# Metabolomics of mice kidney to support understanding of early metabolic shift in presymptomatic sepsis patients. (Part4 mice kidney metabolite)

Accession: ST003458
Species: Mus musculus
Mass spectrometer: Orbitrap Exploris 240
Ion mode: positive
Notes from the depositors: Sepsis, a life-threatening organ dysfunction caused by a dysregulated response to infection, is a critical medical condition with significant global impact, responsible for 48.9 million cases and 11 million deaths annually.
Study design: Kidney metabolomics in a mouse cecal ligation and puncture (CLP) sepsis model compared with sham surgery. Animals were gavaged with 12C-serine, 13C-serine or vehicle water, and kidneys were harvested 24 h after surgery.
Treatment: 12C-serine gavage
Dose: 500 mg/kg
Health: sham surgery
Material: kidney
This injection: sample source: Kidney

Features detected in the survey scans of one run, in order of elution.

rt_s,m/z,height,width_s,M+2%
354,306.145,3.5e5,3,-
354,286.176,2.3e5,3,-
354,522.304,9.1e5,3,-
354,359.229,7.3e5,3,-
354,333.192,4.6e5,3,-
354,497.739,3.7e5,3,-
354,353.180,2.9e5,3,-
354,261.655,2.6e5,3,-
354,375.261,1.9e5,3,-
355,407.185,1.2e6,3,-
355,253.128,7.1e5,3,-
355,501.754,5.4e5,3,-
355,331.198,5.3e5,3,-
355,679.347,3.4e5,3,-
355,453.234,3.2e5,3,-
355,269.160,3.0e5,4,-
355,369.175,2.7e5,3,-
355,281.099,2.6e5,3,-
355,663.353,2.3e5,3,-
356,350.171,6.3e5,3,-
356,308.197,5.8e5,3,-
356,451.259,3.8e5,3,-
356,347.192,2.9e5,5,-
356,258.170,2.3e5,3,-
356,414.235,1.8e5,3,-
356,589.109,5.5e5,3,-
356,509.955,5.4e5,3,-
356,784.808,5.1e5,3,-
356,499.254,4.9e5,5,-
356,456.743,4.0e5,3,-
356,242.666,3.5e5,3,-
356,276.181,3.5e5,3,-
356,159.102,3.3e5,4,-
356,393.726,3.3e5,3,-
356,588.858,3.1e5,3,-
356,481.743,2.6e5,3,-
356,264.188,2.1e5,3,-
356,85.065,1.8e5,3,-
357,344.211,1.5e6,3,-
357,253.152,1.0e6,3,-
357,278.117,9.4e5,3,-
357,428.287,7.4e5,3,-
357,237.123,5.7e5,3,-
357,300.099,5.2e5,3,-
357,386.213,4.7e5,3,-
357,476.248,3.9e5,3,-
357,659.852,3.7e5,3,-
357,268.184,3.4e5,3,-
357,393.266,3.3e5,3,-
357,175.123,1.9e5,3,-
357,445.268,1.8e5,3,-
357,451.230,1.8e5,3,-
357,376.187,1.8e5,3,-
358,288.192,1.2e6,3,-
358,526.362,3.8e5,3,-
358,344.228,3.7e5,3,-
358,310.174,3.6e5,3,-
358,199.144,3.5e5,3,-
358,313.122,3.4e5,3,-
358,552.969,2.9e5,3,-
358,388.219,1.9e5,3,-
358,361.198,1.0e6,3,-
358,293.190,6.3e5,3,-
358,351.693,4.7e5,3,-
358,419.227,4.3e5,3,-
358,680.293,3.0e5,3,-
358,426.235,2.0e5,3,-
358,585.373,1.9e5,4,-
359,336.203,1.1e6,3,-
359,246.145,6.7e5,3,-
359,283.126,5.1e5,3,-
359,335.188,4.8e5,3,-
359,331.198,3.6e5,3,-
359,671.055,3.5e5,3,-
359,443.790,3.5e5,3,-
359,268.127,3.3e5,3,-
359,467.961,2.7e5,3,-
359,473.573,2.4e5,3,-
359,601.335,2.4e5,4,-
359,488.319,2.3e5,3,-
359,334.161,2.3e5,3,-
359,831.421,2.2e5,4,-
359,422.215,2.0e5,3,-
359,460.276,1.8e5,3,-
360,254.094,1.1e6,3,-
360,658.341,7.2e5,3,-
360,542.042,4.9e5,3,-
360,722.053,4.7e5,3,-
360,541.792,4.4e5,3,-
360,332.218,3.1e5,3,-
360,670.320,2.7e5,3,-
360,436.570,2.2e5,3,-
360,654.350,2.2e5,3,-
360,488.758,2.1e5,3,-
360,241.095,2.0e5,3,-
360,462.238,8.4e5,3,-
360,255.132,8.0e5,3,-
360,256.175,7.9e5,3,-
360,133.086,6.4e5,3,-
360,251.106,5.2e5,3,-
360,446.243,3.8e5,3,-
360,651.013,3.8e5,3,-
360,533.257,3.2e5,3,-
360,215.139,2.7e5,3,-
360,574.309,2.3e5,3,-
360,87.100,2.2e5,3,-
360,120.065,2.1e5,3,-
360,476.959,2.0e5,3,-
361,267.134,9.7e5,3,-
361,274.212,8.6e5,3,-
361,317.179,8.5e5,3,-
361,359.229,6.0e5,3,-
361,538.810,5.0e5,3,-
361,364.755,4.6e5,3,-
361,229.118,3.7e5,3,-
361,269.111,3.2e5,3,-
361,661.877,3.2e5,3,-
361,381.211,2.9e5,3,-
361,201.123,2.7e5,3,-
362,219.134,1.0e6,3,-
362,302.207,6.5e5,3,-
362,304.187,3.7e5,4,-
362,171.113,3.0e5,3,-
362,351.243,2.9e5,3,-
362,354.706,2.6e5,3,-
362,241.116,2.5e5,3,-
362,616.667,2.1e5,3,-
362,486.256,2.0e5,4,-
362,457.906,1.9e5,3,-
362,324.190,1.8e5,3,-
362,423.259,1.7e6,3,-
362,581.870,6.0e5,3,-
362,296.158,5.9e5,3,-
362,505.259,3.5e5,3,-
362,677.012,3.5e5,3,-
362,636.892,3.4e5,3,-
362,757.384,3.3e5,3,-
362,455.741,2.8e5,3,-
362,221.096,2.3e5,3,-
363,373.245,6.3e5,3,-
363,302.166,5.4e5,3,-
363,650.369,4.4e5,3,-
363,433.915,4.3e5,3,-
363,104.053,3.5e5,3,-
363,313.186,3.4e5,5,-
363,603.326,3.3e5,2,-
363,553.299,3.0e5,2,-
363,526.827,2.9e5,3,-
364,421.219,1.0e6,3,-
364,451.267,7.5e5,3,-
364,456.767,6.0e5,3,-
364,292.133,5.8e5,3,-
364,257.093,4.4e5,3,-
364,570.349,4.3e5,3,-
364,819.448,3.9e5,3,-
364,437.187,3.7e5,3,-
364,388.232,2.9e5,3,-
364,458.222,2.6e5,3,-
364,398.738,2.6e5,3,-
364,454.930,2.2e5,3,-
364,771.404,1.8e5,3,-
364,822.736,1.7e6,3,-
364,606.877,1.3e6,3,-
364,469.277,1.2e6,3,-
364,244.154,1.1e6,3,-
364,260.161,9.4e5,3,-
364,617.554,9.0e5,3,-
364,617.303,7.1e5,3,-
364,275.100,6.7e5,3,-
364,404.921,5.7e5,2,-
364,453.259,5.1e5,3,-
364,603.048,4.9e5,3,-
364,619.299,4.6e5,3,-
364,688.046,4.1e5,3,-
364,116.071,4.0e5,18,-
364,242.150,3.6e5,3,-
364,503.287,3.6e5,3,-
364,643.341,3.3e5,3,-
364,306.179,3.1e5,4,-
364,597.764,2.9e5,3,-
364,516.287,2.5e5,2,-
364,372.234,2.1e5,3,-
364,282.143,2.0e5,5,-
364,423.224,1.9e5,4,-
365,803.729,1.2e6,3,-
365,302.111,9.7e5,3,-
365,656.391,6.6e5,3,-
365,603.299,5.3e5,3,-
365,492.262,5.1e5,2,-
365,263.103,3.8e5,3,-
365,605.693,3.3e5,3,-
365,135.102,3.2e5,7,-
365,361.209,2.5e5,4,-
365,700.065,2.1e5,3,-
366,350.217,2.0e6,3,-
366,300.199,1.4e6,3,-
366,511.250,1.1e6,3,-
366,571.286,6.5e5,3,-
366,447.738,5.3e5,3,-
366,336.159,4.9e5,3,-
366,625.843,4.3e5,3,-
366,614.342,3.6e5,3,-
366,386.719,3.5e5,3,-
366,417.565,3.3e5,3,-
366,304.150,2.8e5,3,-
366,407.266,2.4e5,3,-
366,574.831,2.3e5,3,-
366,586.339,1.3e6,3,-
366,599.391,1.1e6,4,-
366,609.848,6.9e5,3,-
366,354.200,4.6e5,3,-
366,488.801,3.1e5,3,-
366,349.697,2.7e5,3,-
366,489.267,2.3e5,3,-
366,320.164,1.8e5,2,-
366,187.108,1.8e5,5,-
367,359.265,6.6e5,3,-
367,213.160,5.4e5,3,-
367,277.118,3.4e5,3,-
367,316.127,3.1e5,3,-
367,700.692,3.1e5,3,-
367,276.180,2.9e5,3,-
367,388.255,2.7e5,3,-
367,507.244,2.6e5,4,-
367,117.091,2.4e5,7,-
367,422.257,2.0e5,4,-
368,502.290,2.0e6,3,-
368,290.171,1.4e6,3,-
368,393.221,1.2e6,4,-
368,676.358,1.2e6,3,-
368,223.108,1.1e6,3,-
368,348.177,1.0e6,3,-
368,507.309,8.3e5,3,-
368,601.331,5.4e5,3,-
368,457.762,4.5e5,3,-
368,261.144,3.2e5,4,-
368,670.020,3.1e5,3,-
368,113.096,2.8e5,5,-
368,222.149,2.8e5,3,-
368,590.862,2.2e5,4,-
368,158.117,2.2e5,5,-
368,579.325,1.9e5,3,-
368,225.121,8.5e5,4,-
368,276.134,7.0e5,4,-
368,401.251,5.5e5,3,-
368,164.074,4.0e5,3,-
368,331.198,2.3e5,6,-
368,616.367,2.1e5,3,-
369,474.293,1.4e6,3,-
369,556.831,1.1e6,3,-
369,414.236,8.1e5,3,-
369,622.331,7.5e5,2,-
369,830.194,5.5e5,3,-
369,132.102,5.4e5,4,-
369,314.181,5.3e5,3,-
369,830.394,5.2e5,3,-
369,585.292,5.0e5,3,-
369,508.275,5.0e5,3,-
369,297.154,4.7e5,3,-
369,262.119,4.6e5,3,-
369,829.992,4.5e5,3,-
369,520.316,3.9e5,4,-
369,563.795,3.3e5,3,-
369,830.595,3.1e5,3,-
369,506.254,2.9e5,3,-
369,487.240,2.7e5,3,-
369,508.544,2.6e5,3,-
369,629.336,2.4e5,3,-
369,829.790,2.2e5,3,-
369,433.302,2.2e5,4,-
369,158.027,2.2e5,65,-
369,247.129,2.0e5,3,-
370,644.336,1.8e6,2,-
370,253.152,1.6e6,6,-
370,417.235,1.3e6,3,-
370,227.079,1.2e6,3,-
370,146.060,9.0e5,3,-
370,698.730,7.6e5,3,-
370,461.334,6.8e5,3,-
370,352.187,6.6e5,3,-
370,130.086,4.7e5,3,-
370,677.389,4.5e5,3,-
370,283.129,4.4e5,3,-
370,387.295,4.1e5,3,-
370,433.243,4.0e5,3,-
370,483.315,3.9e5,3,-
370,482.309,3.8e5,3,-
370,72.081,3.8e5,3,-
370,690.637,3.6e5,3,-
370,305.022,3.4e5,3,-
370,374.169,3.2e5,5,-
370,419.244,3.1e5,4,-
370,359.228,2.5e5,3,-
370,185.165,2.5e5,5,-
370,668.894,2.5e5,3,-
370,752.364,2.1e5,2,-
370,690.887,2.1e5,6,-
370,524.550,2.0e5,3,-
370,269.126,1.9e5,5,-
370,827.407,1.3e6,3,-
370,368.229,1.2e6,3,-
370,621.058,1.1e6,3,-
370,527.780,1.0e6,3,-
370,620.807,8.1e5,3,-
370,328.732,6.2e5,3,-
370,336.179,5.6e5,3,-
370,671.350,5.2e5,3,-
370,241.658,4.9e5,3,-
370,514.316,4.2e5,3,-
370,535.796,3.9e5,3,-
370,251.137,3.0e5,6,-
370,445.636,2.3e5,5,-
370,576.269,2.2e5,4,-
371,269.147,7.5e5,5,-
371,312.153,6.2e5,5,-
371,192.069,5.7e5,3,-
371,415.748,5.5e5,3,-
371,144.066,4.7e5,3,-
371,199.058,4.2e5,6,-
371,542.810,2.9e5,3,-
371,134.081,2.7e5,5,-
371,150.058,2.1e5,5,-
371,201.123,2.0e5,6,-
372,259.105,1.5e6,3,-
372,117.055,1.2e6,4,-
372,497.232,6.6e5,3,-
372,475.251,6.1e5,3,-
372,786.780,4.6e5,3,-
372,820.438,4.6e5,3,-
372,541.650,4.5e5,3,-
372,209.138,3.9e5,3,-
372,615.831,3.9e5,3,-
372,214.051,3.3e5,3,-
372,185.128,3.2e5,3,-
372,120.081,3.2e5,2,-
372,382.227,3.1e5,3,-
372,615.581,3.0e5,3,-
372,632.003,2.9e5,5,-
372,786.579,2.7e5,3,-
372,534.623,2.7e5,4,-
372,735.402,8.9e5,3,-
372,282.143,4.2e5,3,-
372,249.123,3.9e5,3,-
372,326.169,3.5e5,3,-
372,594.846,3.1e5,3,-
372,401.204,2.8e5,3,-
372,291.192,2.5e5,3,-
372,191.118,2.4e5,3,-
372,367.059,2.0e5,3,-
372,407.268,2.0e5,3,-
373,569.312,1.8e6,3,-
373,599.391,1.4e6,3,-
373,621.766,1.1e6,3,-
373,243.134,8.4e5,3,-
373,472.241,7.8e5,3,-
373,265.122,7.7e5,3,-
373,371.229,7.3e5,3,-
373,619.829,5.8e5,3,-
373,261.145,4.8e5,3,-
373,490.604,4.7e5,3,-
373,373.245,4.2e5,5,-
373,583.976,3.9e5,3,-
373,515.580,3.9e5,2,-
373,772.866,3.7e5,2,-
373,593.345,3.5e5,3,-
373,171.114,3.1e5,4,-
373,612.353,2.7e5,3,-
373,552.280,2.0e5,3,-
374,233.150,1.0e6,3,-
374,549.986,9.9e5,3,-
374,300.701,7.9e5,3,-
374,632.859,7.1e5,3,-
374,843.141,6.4e5,3,-
374,632.608,4.7e5,3,-
374,357.729,4.6e5,2,-
374,618.857,4.4e5,3,-
374,584.377,3.8e5,3,-
374,394.197,3.0e5,3,-
374,714.452,3.0e5,3,-
374,175.126,2.9e5,3,-
374,824.476,2.6e5,3,-
374,374.238,2.4e5,3,-
374,196.097,2.1e5,3,-
374,559.322,2.0e5,3,-
374,415.261,1.3e6,3,-
374,360.202,1.0e6,3,-
374,389.239,9.3e5,3,41
374,411.222,7.1e5,3,-
374,607.865,6.8e5,3,-
374,647.398,5.0e5,3,-
374,520.785,4.7e5,3,-
374,743.181,4.4e5,3,-
374,576.317,3.9e5,3,-
374,304.187,3.6e5,5,-
374,743.431,2.9e5,3,-
374,459.264,2.7e5,3,-
374,706.391,2.1e5,7,-
374,375.224,1.8e5,7,-
375,147.076,1.2e6,3,-
375,657.976,7.8e5,3,-
